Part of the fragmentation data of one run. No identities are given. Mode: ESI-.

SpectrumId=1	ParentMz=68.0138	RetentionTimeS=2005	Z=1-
mz & I(rel) (%) \\
50.0030 & 58 \\
65.9981 & 3 \\
68.0138 & 100 \\
$$$$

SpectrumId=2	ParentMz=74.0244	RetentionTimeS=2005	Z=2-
mz & I(rel) (%) \\
50.0301 & 3 \\
51.6366 & 3 \\
52.7461 & 3 \\
53.4084 & 3 \\
56.3125 & 3 \\
56.6971 & 3 \\
56.8506 & 3 \\
57.9929 & 68 \\
58.0055 & 15 \\
63.4943 & 4 \\
63.6777 & 3 \\
65.2933 & 3 \\
74.0245 & 100 \\
84.1649 & 3 \\
$$$$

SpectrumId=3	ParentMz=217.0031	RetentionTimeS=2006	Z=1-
mz & I(rel) (%) \\
59.0133 & 100 \\
132.9822 & 1 \\
174.9927 & 43 \\
217.0033 & 9 \\
$$$$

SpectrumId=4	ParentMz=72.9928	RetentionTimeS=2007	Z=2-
mz & I(rel) (%) \\
50.5386 & 1 \\
51.2092 & 1 \\
58.1829 & 1 \\
61.5593 & 1 \\
63.0270 & 1 \\
72.9928 & 100 \\
75.1928 & 1 \\
83.7867 & 1 \\
83.8024 & 1 \\
89.0064 & 1 \\
$$$$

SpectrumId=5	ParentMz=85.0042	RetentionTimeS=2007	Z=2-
mz & I(rel) (%) \\
55.7022 & 1 \\
57.9929 & 10 \\
62.1102 & 1 \\
62.5595 & 1 \\
81.0338 & 1 \\
85.0042 & 100 \\
91.6331 & 2 \\
93.3388 & 1 \\
$$$$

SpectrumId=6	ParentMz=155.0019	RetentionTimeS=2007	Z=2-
mz & I(rel) (%) \\
59.0133 & 23 \\
65.7064 & 15 \\
67.3551 & 15 \\
79.6659 & 17 \\
81.8697 & 17 \\
83.0499 & 15 \\
84.2958 & 14 \\
94.0446 & 15 \\
94.2290 & 19 \\
95.0501 & 30 \\
96.9698 & 19 \\
102.7883 & 17 \\
111.0816 & 16 \\
128.2344 & 16 \\
137.0616 & 19 \\
172.9580 & 100 \\
$$$$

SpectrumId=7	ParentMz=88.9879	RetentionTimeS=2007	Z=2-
mz & I(rel) (%) \\
50.8216 & 3 \\
51.5582 & 3 \\
52.2320 & 3 \\
54.2167 & 3 \\
54.5916 & 3 \\
56.4169 & 3 \\
59.0133 & 100 \\
60.9926 & 45 \\
83.2822 & 3 \\
83.8578 & 3 \\
88.9879 & 36 \\
93.3682 & 4 \\
100.5257 & 4 \\
103.1273 & 4 \\
$$$$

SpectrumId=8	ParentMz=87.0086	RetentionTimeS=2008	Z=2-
mz & I(rel) (%) \\
56.2533 & 11 \\
57.1125 & 10 \\
64.1423 & 10 \\
68.5440 & 10 \\
70.3998 & 11 \\
71.5839 & 12 \\
87.0086 & 100 \\
90.1206 & 12 \\
93.1091 & 12 \\
104.8128 & 11 \\
$$$$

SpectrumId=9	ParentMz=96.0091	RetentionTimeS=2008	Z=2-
mz & I(rel) (%) \\
52.0186 & 25 \\
60.1893 & 4 \\
60.5251 & 4 \\
68.0138 & 8 \\
77.9694 & 32 \\
78.9587 & 6 \\
81.1303 & 5 \\
82.0971 & 6 \\
94.4454 & 5 \\
96.0092 & 100 \\
112.4669 & 5 \\
$$$$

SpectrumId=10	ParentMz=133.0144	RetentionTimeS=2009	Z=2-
mz & I(rel) (%) \\
59.0133 & 4 \\
71.0135 & 42 \\
72.9928 & 9 \\
75.0084 & 2 \\
76.9697 & 1 \\
89.0243 & 8 \\
115.0038 & 100 \\
133.0144 & 45 \\
$$$$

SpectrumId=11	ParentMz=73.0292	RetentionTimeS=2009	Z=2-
mz & I(rel) (%) \\
56.9307 & 1 \\
64.1885 & 1 \\
66.7167 & 1 \\
67.7285 & 1 \\
71.4879 & 1 \\
73.0292 & 100 \\
$$$$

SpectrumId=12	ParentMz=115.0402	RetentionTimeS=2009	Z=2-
mz & I(rel) (%) \\
59.0133 & 27 \\
71.0135 & 22 \\
71.0499 & 100 \\
71.4371 & 2 \\
73.0291 & 3 \\
73.0404 & 6 \\
91.1910 & 2 \\
97.0125 & 3 \\
97.0296 & 14 \\
106.5201 & 2 \\
115.0402 & 71 \\
128.2412 & 2 \\
128.9579 & 2 \\
131.2852 & 2 \\
$$$$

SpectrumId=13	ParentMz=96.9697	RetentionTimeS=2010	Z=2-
mz & I(rel) (%) \\
78.9588 & 100 \\
96.9696 & 21 \\
$$$$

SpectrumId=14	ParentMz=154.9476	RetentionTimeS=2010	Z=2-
mz & I(rel) (%) \\
53.7594 & 1 \\
54.8111 & 1 \\
59.0133 & 2 \\
63.2781 & 1 \\
65.6616 & 1 \\
72.9928 & 1 \\
78.3723 & 1 \\
78.9588 & 1 \\
95.0502 & 1 \\
98.6871 & 1 \\
100.7286 & 1 \\
110.8105 & 1 \\
111.0452 & 2 \\
111.0817 & 1 \\
112.6553 & 1 \\
113.0608 & 1 \\
116.5518 & 1 \\
137.0610 & 1 \\
149.2363 & 1 \\
154.9476 & 100 \\
172.9581 & 6 \\
$$$$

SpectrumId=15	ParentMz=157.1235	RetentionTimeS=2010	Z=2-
mz & I(rel) (%) \\
50.2025 & 1 \\
57.0339 & 2 \\
59.0132 & 7 \\
60.0173 & 1 \\
64.8285 & 1 \\
69.4447 & 1 \\
72.5893 & 1 \\
75.0084 & 7 \\
88.5542 & 1 \\
90.0388 & 1 \\
94.8616 & 1 \\
95.0502 & 1 \\
95.3195 & 1 \\
97.0658 & 6 \\
99.0575 & 1 \\
102.6768 & 1 \\
111.0816 & 2 \\
112.3536 & 1 \\
113.0609 & 3 \\
113.0974 & 9 \\
114.9889 & 10 \\
134.5168 & 1 \\
139.0767 & 3 \\
141.8070 & 1 \\
157.1235 & 100 \\
$$$$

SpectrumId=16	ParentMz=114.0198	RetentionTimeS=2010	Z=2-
mz & I(rel) (%) \\
50.2526 & 3 \\
50.4074 & 2 \\
52.0187 & 7 \\
60.0225 & 3 \\
71.7246 & 3 \\
72.0087 & 5 \\
72.0736 & 3 \\
72.9927 & 14 \\
73.6574 & 3 \\
96.0091 & 100 \\
101.1671 & 3 \\
101.8304 & 3 \\
108.4217 & 3 \\
108.8049 & 3 \\
114.0198 & 23 \\
130.0413 & 3 \\
$$$$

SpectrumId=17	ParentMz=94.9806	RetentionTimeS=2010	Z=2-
mz & I(rel) (%) \\
76.9698 & 100 \\
94.9806 & 56 \\
$$$$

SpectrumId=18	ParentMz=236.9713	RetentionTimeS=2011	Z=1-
mz & I(rel) (%) \\
51.0772 & 1 \\
59.0133 & 100 \\
78.9588 & 8 \\
95.8640 & 1 \\
98.0491 & 1 \\
133.9682 & 8 \\
176.9712 & 20 \\
177.9583 & 2 \\
193.9229 & 2 \\
194.9818 & 85 \\
$$$$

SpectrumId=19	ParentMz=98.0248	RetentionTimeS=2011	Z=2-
mz & I(rel) (%) \\
55.8650 & 1 \\
58.4153 & 1 \\
65.1360 & 1 \\
66.0578 & 1 \\
68.1584 & 1 \\
72.2104 & 1 \\
74.4534 & 1 \\
89.1619 & 1 \\
91.5738 & 1 \\
98.0248 & 100 \\
103.9403 & 1 \\
106.3744 & 1 \\
108.4167 & 1 \\
$$$$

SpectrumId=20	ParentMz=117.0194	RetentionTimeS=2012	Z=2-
mz & I(rel) (%) \\
59.0133 & 2 \\
71.0499 & 1 \\
73.0292 & 100 \\
99.0088 & 9 \\
117.0195 & 23 \\
$$$$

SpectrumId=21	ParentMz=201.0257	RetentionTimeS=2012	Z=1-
mz & I(rel) (%) \\
59.0133 & 100 \\
125.0973 & 9 \\
157.0358 & 8 \\
159.0152 & 3 \\
201.0257 & 8 \\
$$$$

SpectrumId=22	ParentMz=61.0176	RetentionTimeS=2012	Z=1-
mz & I(rel) (%) \\
60.9881 & 9 \\
60.9926 & 5 \\
61.0176 & 100 \\
$$$$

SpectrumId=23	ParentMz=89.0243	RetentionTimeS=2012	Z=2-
mz & I(rel) (%) \\
52.1025 & 3 \\
54.4854 & 2 \\
55.4562 & 2 \\
55.9989 & 2 \\
56.5804 & 2 \\
59.0133 & 61 \\
59.9693 & 2 \\
60.9926 & 29 \\
63.2390 & 3 \\
71.8016 & 3 \\
72.3119 & 3 \\
73.8200 & 3 \\
81.6116 & 3 \\
84.2217 & 3 \\
86.3725 & 3 \\
89.0243 & 100 \\
91.6319 & 3 \\
103.1418 & 3 \\
$$$$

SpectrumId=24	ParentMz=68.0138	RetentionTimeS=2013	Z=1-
mz & I(rel) (%) \\
50.0030 & 54 \\
65.9981 & 3 \\
68.0138 & 100 \\
$$$$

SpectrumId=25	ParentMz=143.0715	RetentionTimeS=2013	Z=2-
mz & I(rel) (%) \\
51.8236 & 3 \\
53.4725 & 3 \\
57.0340 & 16 \\
58.9800 & 3 \\
59.0133 & 33 \\
61.3326 & 4 \\
61.8705 & 3 \\
71.0498 & 7 \\
73.0291 & 8 \\
80.3531 & 4 \\
82.0240 & 3 \\
83.0500 & 28 \\
87.0086 & 4 \\
97.0659 & 18 \\
99.0452 & 10 \\
99.0816 & 19 \\
125.0609 & 10 \\
134.5433 & 4 \\
136.3991 & 4 \\
140.8027 & 4 \\
143.0715 & 100 \\
145.3490 & 4 \\
$$$$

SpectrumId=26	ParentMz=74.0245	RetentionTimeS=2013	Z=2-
mz & I(rel) (%) \\
57.4426 & 3 \\
57.9929 & 58 \\
58.0054 & 8 \\
60.5425 & 3 \\
62.4791 & 3 \\
74.0244 & 100 \\
76.4576 & 3 \\
$$$$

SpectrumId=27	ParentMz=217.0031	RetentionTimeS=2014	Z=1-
mz & I(rel) (%) \\
59.0133 & 100 \\
132.9820 & 1 \\
174.9927 & 42 \\
217.0033 & 7 \\
$$$$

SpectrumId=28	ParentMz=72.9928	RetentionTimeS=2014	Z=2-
mz & I(rel) (%) \\
51.5915 & 1 \\
55.1420 & 1 \\
57.0292 & 1 \\
58.0799 & 1 \\
58.1559 & 1 \\
62.0120 & 1 \\
67.2753 & 1 \\
72.9928 & 100 \\
74.9565 & 1 \\
76.8596 & 1 \\
87.7443 & 1 \\
$$$$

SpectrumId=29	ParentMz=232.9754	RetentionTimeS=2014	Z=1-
mz & I(rel) (%) \\
59.0133 & 100 \\
75.0084 & 5 \\
144.9959 & 2 \\
172.9767 & 3 \\
188.9858 & 6 \\
190.9877 & 3 \\
214.9144 & 8 \\
$$$$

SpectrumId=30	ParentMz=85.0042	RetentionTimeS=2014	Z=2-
mz & I(rel) (%) \\
54.3720 & 1 \\
55.0947 & 1 \\
56.5261 & 1 \\
56.8521 & 1 \\
57.9929 & 11 \\
59.1111 & 1 \\
59.3824 & 1 \\
68.2080 & 1 \\
68.2139 & 1 \\
70.2467 & 1 \\
71.1584 & 1 \\
85.0042 & 100 \\
91.6322 & 1 \\
91.6348 & 1 \\
$$$$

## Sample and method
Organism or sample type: Mus musculus
MS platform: Thermo Exactive Plus Orbitrap
Genotype: wild type
Time: 9 h
Method: HILIC, negative mode
Material: bone marrow-derived macrophages
Treatment: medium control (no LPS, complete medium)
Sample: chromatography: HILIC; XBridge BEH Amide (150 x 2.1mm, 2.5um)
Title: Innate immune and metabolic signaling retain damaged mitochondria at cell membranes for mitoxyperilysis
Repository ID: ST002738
